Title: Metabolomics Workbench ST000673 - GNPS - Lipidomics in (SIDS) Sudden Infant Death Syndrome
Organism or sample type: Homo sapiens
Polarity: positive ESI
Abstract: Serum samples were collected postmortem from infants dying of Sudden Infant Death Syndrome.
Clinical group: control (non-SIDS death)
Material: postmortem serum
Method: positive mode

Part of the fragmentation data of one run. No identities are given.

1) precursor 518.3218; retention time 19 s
514.0627 19
513.8100 57
509.5531 21
501.2760 91
501.2523 30
501.1709 21
483.2472 100
437.2352 25
275.1537 25
221.1299 31
177.1028 45
133.0808 83
103.0362 23
89.0565 33

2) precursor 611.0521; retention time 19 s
611.0511 100
605.7117 13
605.3754 20
602.8394 3
600.0377 5
599.7021 4
340.0454 3
265.1627 4
221.1365 6
199.1247 5
177.1109 12
133.0856 15
124.0802 3
89.0606 8

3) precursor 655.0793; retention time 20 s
655.0799 100
649.7435 12
649.4039 16
646.4034 3
646.3746 5
628.8849 3
628.3762 3
295.6943 3
265.1637 7
221.1363 8
199.1262 3
177.1126 11
133.0856 13
89.0604 9

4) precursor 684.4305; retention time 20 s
684.4347 27
667.2306 40
649.3039 5
649.2200 22
487.1650 39
325.1135 100
289.0917 7
163.0598 26
145.0496 17

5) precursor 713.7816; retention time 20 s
608.0581 56
607.0596 52
554.0558 91
553.0589 100
502.0514 54
500.0548 90
499.0571 67
447.0526 95
446.0542 94
445.0554 53
393.0514 58
340.0461 75
339.0482 73
338.0501 84

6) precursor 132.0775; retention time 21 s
115.0478 5
114.0625 9
90.0533 100
87.0541 12
86.0953 21

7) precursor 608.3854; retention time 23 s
559.3030 12
526.2343 89
510.9308 13
510.7839 11
510.2593 100
412.8835 9
332.8917 11
314.9037 13
312.8455 8
308.8494 8
234.9134 14
232.9013 7
166.9500 12
136.9408 14

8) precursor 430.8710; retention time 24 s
430.8708 22
332.8940 70
234.9170 100
136.9405 93

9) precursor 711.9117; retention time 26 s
711.9103 100
613.9462 14
613.8484 19
515.9697 5
515.8734 9
417.9894 10
416.9952 5
334.8918 5
333.8939 5
332.8961 9
319.0115 5
316.9177 5
234.9152 11
136.9391 6

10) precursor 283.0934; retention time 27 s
283.0946 100
265.1830 2
241.1037 1
223.0309 20
221.0295 1
171.0243 1
138.9777 1
138.9388 7
136.9424 1
135.0800 2
114.9600 2

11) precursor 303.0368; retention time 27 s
303.0370 63
285.2055 9
221.0341 100
136.9405 37

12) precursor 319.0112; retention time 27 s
319.0107 49
221.0339 100
138.9386 5
136.9402 42

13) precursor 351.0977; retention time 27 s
351.0972 100
334.2313 2
333.2395 2
316.2219 16
291.0775 1
269.1145 2
258.1760 2
253.0850 1
230.1459 2
172.1035 2
171.0997 1
168.9482 1
166.9507 1
136.9393 1

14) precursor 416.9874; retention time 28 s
416.9882 78
319.0991 10
319.0112 100
318.9186 9
234.9169 29
221.0334 96
176.8735 5
136.9397 65

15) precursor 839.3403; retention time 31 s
839.3376 13
453.1656 100
425.1352 40

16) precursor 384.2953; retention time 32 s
384.2950 100
367.2666 92
367.2097 5
331.2542 5
331.1939 5
309.2183 4
253.1600 4
203.1627 10
189.1485 5
159.1391 7
145.1206 6
89.0605 7
59.0517 6

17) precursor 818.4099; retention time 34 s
818.4104 25
432.2379 46
415.2114 100
404.2066 15
387.1800 27
281.1378 6
119.0856 10

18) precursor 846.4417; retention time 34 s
846.4391 18
432.2365 48
415.2098 100
397.2007 4
281.1378 12
135.0800 6
119.0852 14

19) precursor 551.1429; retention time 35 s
551.1417 9
516.3528 5
453.1686 100

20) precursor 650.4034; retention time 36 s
650.4047 100
432.2354 3
415.2110 17
219.1740 63
119.0860 5

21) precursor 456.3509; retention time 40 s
456.3525 100
447.8203 9
439.3284 60
421.3292 15
403.3187 13
385.3105 12
375.3274 6
217.1788 3
203.1650 6
159.1379 10
145.1214 3
133.0856 3
89.0595 5
59.0521 5

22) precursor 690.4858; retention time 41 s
690.4875 100
681.9664 2
673.4722 2
453.1677 5
437.1953 1
432.2389 4
415.2107 8
203.1649 1
177.1111 1
159.1364 2
145.1217 2
133.0849 2
119.0852 1
89.0608 1

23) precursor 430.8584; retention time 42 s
414.1949 75
413.3247 22
413.3021 44
413.1864 24
395.2942 80
297.1322 25
280.1312 29
279.1312 19
279.1196 27
264.1313 29
263.1334 24
134.0678 23
133.0646 100
119.0862 36

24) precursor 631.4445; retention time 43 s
631.4475 100
623.4390 3
622.9348 8
614.4535 2
453.1739 2
437.1895 2
415.2136 3
217.1621 2
217.1052 2
203.1644 2
177.1087 2
145.1226 2
133.0860 3
89.0612 3

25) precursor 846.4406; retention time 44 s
846.4405 12
432.2374 34
415.2109 100
281.1387 11
135.0809 5
119.0859 12

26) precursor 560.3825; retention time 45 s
560.3759 100
543.3539 47
542.3189 3
525.3417 26
467.2952 3
439.2690 19
417.2088 2
357.2606 4
343.2478 5
287.1913 2
269.1748 14
257.1726 7
183.0998 5
137.0965 2

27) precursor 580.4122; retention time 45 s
580.4117 100
571.9026 11
563.4272 4
563.2448 3
545.3587 42
544.3631 3
527.4137 3
487.3148 5
203.1626 3
191.1267 3
189.1497 3
159.1373 3
145.1216 3
88.1137 3

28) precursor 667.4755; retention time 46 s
667.4716 100
665.2523 2
659.4658 2
658.9645 9
614.1675 2
453.1640 17
437.1938 8
415.2066 3
253.1456 4
253.1299 3
235.1424 3
203.1677 3
161.1223 3
159.1376 4

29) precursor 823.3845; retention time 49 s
823.3757 49
616.1677 6
455.1680 14
454.1691 5
453.1616 14
439.2021 7
438.1996 12
437.1929 100
409.2556 6
409.1698 38
408.1849 7
407.1833 6

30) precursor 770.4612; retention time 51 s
770.4609 89
415.2121 7
339.2323 100
283.1687 24

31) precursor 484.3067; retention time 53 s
484.3072 100
467.3672 54
449.3632 31
431.3518 44
413.3422 20
403.3571 14
395.3317 3
389.3408 5
217.1797 3
173.1525 3
159.1372 3
100.1142 5
88.1141 27
59.0520 2

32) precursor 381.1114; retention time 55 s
381.1092 100
340.1829 4
321.1349 18
299.1541 16
280.1593 3
257.1411 8
239.1293 36
196.1306 2
98.9770 2

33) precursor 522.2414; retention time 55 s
522.2434 27
505.2185 22
449.1488 100
393.0851 42
337.0217 10
260.9922 5

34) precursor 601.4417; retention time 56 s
601.4340 100
592.9246 8
584.3934 3
583.3920 3
566.4525 3
566.3874 3
437.1961 5
416.2556 6
416.2079 4
344.2490 3
331.1951 4
230.2494 3
159.1373 5
103.0785 3

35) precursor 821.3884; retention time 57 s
821.3846 43
479.2396 10
453.1675 16
437.1918 100
423.1613 4
407.1809 99

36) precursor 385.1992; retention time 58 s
385.1999 24
368.3921 4
368.2723 4
367.1926 11
322.2936 5
251.1273 52
235.1324 7
133.0643 100
105.0714 4

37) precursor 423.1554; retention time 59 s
423.1573 100
406.3124 1
406.1617 6
405.1722 1
388.2924 3
364.2476 1
350.1023 5
349.0986 1
297.1683 1
175.0198 1
121.1000 1

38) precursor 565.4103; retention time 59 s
565.4111 100
556.8987 20
548.2512 3
509.2155 4
506.2301 5
505.3188 9
505.2305 3
217.1811 3
205.1435 3
159.1372 7
133.0846 5
89.0640 3
59.0630 4
59.0527 2

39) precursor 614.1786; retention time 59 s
614.1818 100
612.2256 1
597.4432 1
555.1656 11
534.3635 1
496.1544 1
230.2476 2

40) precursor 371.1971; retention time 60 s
371.1977 94
268.2635 21
257.1682 5
221.1507 5
185.1338 8
159.1138 5
157.1002 6
59.0634 100

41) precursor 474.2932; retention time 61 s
457.2787 100
439.2475 16
263.1273 8
261.1122 9
257.1748 7
119.0856 15

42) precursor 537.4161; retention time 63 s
537.4189 80
520.4064 35
520.2378 35
519.4001 37
502.3952 100
501.3909 42
484.3873 25
477.2296 10
466.3703 16
407.3124 12
406.3064 10
389.3410 9
278.2220 8
223.1695 12

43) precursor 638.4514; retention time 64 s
638.4553 100
630.4421 6
629.9491 10
603.4388 4
603.4107 4
585.4486 4
578.3796 9
560.3819 4
360.1915 6
326.2497 4
191.1257 4
184.0785 3
163.0728 3
133.0871 4

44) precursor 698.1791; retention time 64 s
698.1779 64
656.1721 9
638.1575 100
594.1672 20
521.1383 13

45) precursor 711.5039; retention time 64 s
711.5044 100
694.4410 3
616.1696 5
614.4825 6
437.1951 2
433.2617 5
433.2277 2
432.2393 3
416.2150 8
415.2159 7
321.2390 2
133.0843 2
119.0856 5
59.0526 2

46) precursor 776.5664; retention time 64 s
776.5689 100
759.5553 4
741.4800 15
716.2847 1
683.4509 2
655.4117 1
617.1834 16
616.1788 5
513.3391 1
485.3090 1
463.3431 2
229.1445 1
217.1808 2
159.1367 2

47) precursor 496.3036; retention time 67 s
479.3704 28
478.3876 22
461.3632 33
455.1422 13
443.3590 34
443.3373 15
425.3460 27
397.1997 75
283.1733 18
263.1285 76
185.0733 19
184.0708 41
119.0859 14
100.1133 100

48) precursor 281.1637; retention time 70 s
281.1636 34
207.0919 10
151.0275 100
150.0259 82
149.0233 59
57.0724 5

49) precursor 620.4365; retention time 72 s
620.4365 47
603.4073 8
585.3992 100
527.3563 15
499.3250 20
441.2830 4
329.2305 8
315.2158 7

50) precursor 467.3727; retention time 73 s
467.3663 100
450.3245 7
450.2631 5
449.3586 43
432.3168 16
431.3456 38
414.3190 6
414.3011 26
413.3445 25
407.1754 11
403.3567 5
389.3368 14
349.2819 7
239.1405 7

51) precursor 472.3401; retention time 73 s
472.3423 100
455.3735 13
455.2418 37
437.3567 4
419.3478 12
418.3742 2
401.3360 5
395.3517 9
391.3600 6
377.3459 4
279.1221 2
263.1229 2
133.0651 2
119.0856 14

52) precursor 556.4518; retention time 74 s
556.4446 32
539.4276 53
521.4197 100
503.4076 32
485.3977 8
467.3893 7
391.3564 7
379.2882 6

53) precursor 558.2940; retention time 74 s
558.2939 100
541.4391 3
541.3325 1
523.4276 6
505.4189 1
499.2183 22
487.4101 1
162.9533 2
104.1083 1
88.1139 3

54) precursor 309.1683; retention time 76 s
292.2601 22
291.1940 10
291.1638 10
291.1517 14
267.1793 10
250.1439 20
249.1167 79
231.1011 66
226.1170 8
221.1178 16
187.1139 10
159.1187 16
133.0644 100
99.0469 11

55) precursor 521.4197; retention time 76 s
503.3325 29
185.0760 34
184.0730 100
124.9999 5
104.1083 9

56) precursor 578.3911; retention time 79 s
578.3932 22
561.2752 6
520.3391 100
502.3317 7
451.1638 6
184.0730 25

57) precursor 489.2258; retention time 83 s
489.2274 100
472.3984 3
472.2960 56
471.3382 3
436.3736 7
416.2120 8
415.2191 3
392.3512 6
303.2314 3
286.1929 2
119.0857 3
105.0704 4
59.0632 24

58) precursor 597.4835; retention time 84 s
597.4819 100
580.2882 2
580.1727 12
579.4803 2
542.3261 2
524.1099 5
517.3383 2
498.2909 2
496.3789 5
319.1800 2
318.1826 3
317.1749 3
184.0724 2
59.0632 14

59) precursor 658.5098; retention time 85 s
658.5024 100
641.4784 4
617.1792 51
616.1781 3
558.1638 3
542.3126 2
520.3407 2
473.2552 3
173.1528 2

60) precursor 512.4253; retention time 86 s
495.4046 100
477.3929 67
459.3835 49
441.3694 37
431.3839 11
423.3649 9
417.3775 6
367.3601 8
359.2932 5
343.2972 4
335.2545 4
327.2024 22
317.2502 7
133.0856 6
